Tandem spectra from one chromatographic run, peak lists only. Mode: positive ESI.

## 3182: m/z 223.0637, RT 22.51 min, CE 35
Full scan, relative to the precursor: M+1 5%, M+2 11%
{182.941, 12} {207.040, 100} {208.055, 22} {209.085, 11}

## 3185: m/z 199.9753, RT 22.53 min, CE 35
{74.159, 7} {158.907, 100} {176.919, 3}

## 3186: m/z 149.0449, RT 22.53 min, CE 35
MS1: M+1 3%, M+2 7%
{133.041, 100}

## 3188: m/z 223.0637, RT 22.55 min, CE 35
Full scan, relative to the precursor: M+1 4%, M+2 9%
{183.018, 11} {207.053, 100} {208.086, 21} {209.038, 11}

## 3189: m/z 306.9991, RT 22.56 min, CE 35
{265.878, 100}

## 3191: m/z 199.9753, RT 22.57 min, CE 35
{74.099, 7} {158.979, 100}

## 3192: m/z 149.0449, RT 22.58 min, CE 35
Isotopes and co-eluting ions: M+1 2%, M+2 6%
{121.174, 3} {133.051, 100}

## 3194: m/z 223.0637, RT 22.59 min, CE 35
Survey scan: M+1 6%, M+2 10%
{183.120, 8} {207.032, 100} {208.091, 21} {209.083, 10}

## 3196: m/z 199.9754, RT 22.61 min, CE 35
{74.166, 8} {158.971, 100} {176.815, 4}

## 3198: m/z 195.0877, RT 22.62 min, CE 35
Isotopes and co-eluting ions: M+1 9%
{138.100, 36} {139.106, 100} {154.982, 99} {168.143, 3} {172.933, 5} {178.157, 9} {179.207, 7}

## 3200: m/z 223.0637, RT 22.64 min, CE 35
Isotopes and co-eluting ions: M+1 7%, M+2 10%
{182.959, 11} {207.047, 100} {208.041, 21} {209.098, 11}

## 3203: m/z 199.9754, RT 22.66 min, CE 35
{100.076, 3} {159.007, 100}

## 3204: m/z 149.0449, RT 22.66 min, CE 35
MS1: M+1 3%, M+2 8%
{121.080, 4} {133.043, 100}

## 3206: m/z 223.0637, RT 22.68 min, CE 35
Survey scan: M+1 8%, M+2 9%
{183.074, 10} {207.079, 100} {208.031, 19} {209.078, 11}

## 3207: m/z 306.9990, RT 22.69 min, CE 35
{265.961, 100}

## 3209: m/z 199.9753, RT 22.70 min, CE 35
{158.985, 100} {176.889, 3}

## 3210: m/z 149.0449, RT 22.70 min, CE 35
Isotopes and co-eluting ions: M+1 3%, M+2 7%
{121.120, 5} {131.100, 4} {133.077, 100}

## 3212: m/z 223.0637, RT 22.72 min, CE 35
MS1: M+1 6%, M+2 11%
{182.896, 10} {207.124, 100} {208.099, 18} {209.033, 12}

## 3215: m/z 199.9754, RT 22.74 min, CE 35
{100.135, 3} {158.991, 100} {176.914, 3}

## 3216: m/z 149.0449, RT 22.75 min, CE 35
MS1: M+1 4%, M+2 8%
{121.161, 3} {133.056, 100}

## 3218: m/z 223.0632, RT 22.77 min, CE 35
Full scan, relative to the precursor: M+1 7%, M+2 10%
{182.916, 10} {207.077, 100} {208.161, 20} {209.073, 9}

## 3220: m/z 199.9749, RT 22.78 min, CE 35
{74.093, 8} {158.940, 100} {176.837, 4}

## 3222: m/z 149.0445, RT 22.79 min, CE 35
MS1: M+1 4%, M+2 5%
{121.132, 4} {132.983, 100}

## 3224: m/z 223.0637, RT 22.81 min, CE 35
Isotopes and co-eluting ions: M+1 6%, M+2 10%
{183.033, 8} {207.103, 100} {208.104, 18} {209.059, 12}

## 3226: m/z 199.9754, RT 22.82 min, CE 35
{74.065, 6} {159.051, 100} {176.801, 3}

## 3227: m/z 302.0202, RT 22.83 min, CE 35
{260.771, 100}

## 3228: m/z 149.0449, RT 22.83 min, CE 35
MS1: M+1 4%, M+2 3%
{121.042, 4} {133.034, 100}

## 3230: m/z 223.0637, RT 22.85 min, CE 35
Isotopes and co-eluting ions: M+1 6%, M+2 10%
{182.923, 10} {207.076, 100} {208.059, 20} {209.079, 11}

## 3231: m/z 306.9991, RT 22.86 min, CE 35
{265.880, 100}

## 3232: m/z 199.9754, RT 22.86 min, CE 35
{158.992, 100}

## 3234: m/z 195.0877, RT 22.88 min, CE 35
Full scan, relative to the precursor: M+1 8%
{138.045, 37} {139.103, 89} {151.166, 3} {155.032, 100} {173.077, 4} {178.105, 8} {179.162, 6}

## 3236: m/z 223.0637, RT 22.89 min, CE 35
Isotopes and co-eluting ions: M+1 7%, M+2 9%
{182.926, 10} {207.116, 100} {208.096, 19} {209.048, 11}

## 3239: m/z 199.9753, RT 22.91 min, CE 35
{74.189, 8} {158.967, 100} {176.909, 4}

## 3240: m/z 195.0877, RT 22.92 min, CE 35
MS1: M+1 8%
{138.099, 34} {139.078, 100} {152.176, 5} {155.083, 96} {164.053, 3} {172.886, 4} {178.183, 6} {179.140, 5}

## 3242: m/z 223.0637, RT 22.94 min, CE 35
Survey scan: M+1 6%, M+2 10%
{183.022, 11} {207.101, 100} {208.164, 20} {209.076, 10}

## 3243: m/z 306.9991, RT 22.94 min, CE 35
{265.961, 100} {282.993, 3} {289.182, 4}

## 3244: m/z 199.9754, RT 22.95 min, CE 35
{74.091, 8} {100.134, 3} {158.977, 100}

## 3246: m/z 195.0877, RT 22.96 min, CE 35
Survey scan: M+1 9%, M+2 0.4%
{111.088, 3} {138.114, 40} {139.146, 98} {155.053, 100} {172.970, 4} {178.190, 6} {179.080, 5}

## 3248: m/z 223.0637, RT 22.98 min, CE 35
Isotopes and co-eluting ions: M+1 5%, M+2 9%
{182.953, 9} {207.061, 100} {208.123, 20} {209.077, 9}

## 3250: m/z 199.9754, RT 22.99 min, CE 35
{74.141, 10} {158.947, 100} {176.862, 3}

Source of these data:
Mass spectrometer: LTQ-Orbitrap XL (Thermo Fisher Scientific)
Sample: blank injection
Data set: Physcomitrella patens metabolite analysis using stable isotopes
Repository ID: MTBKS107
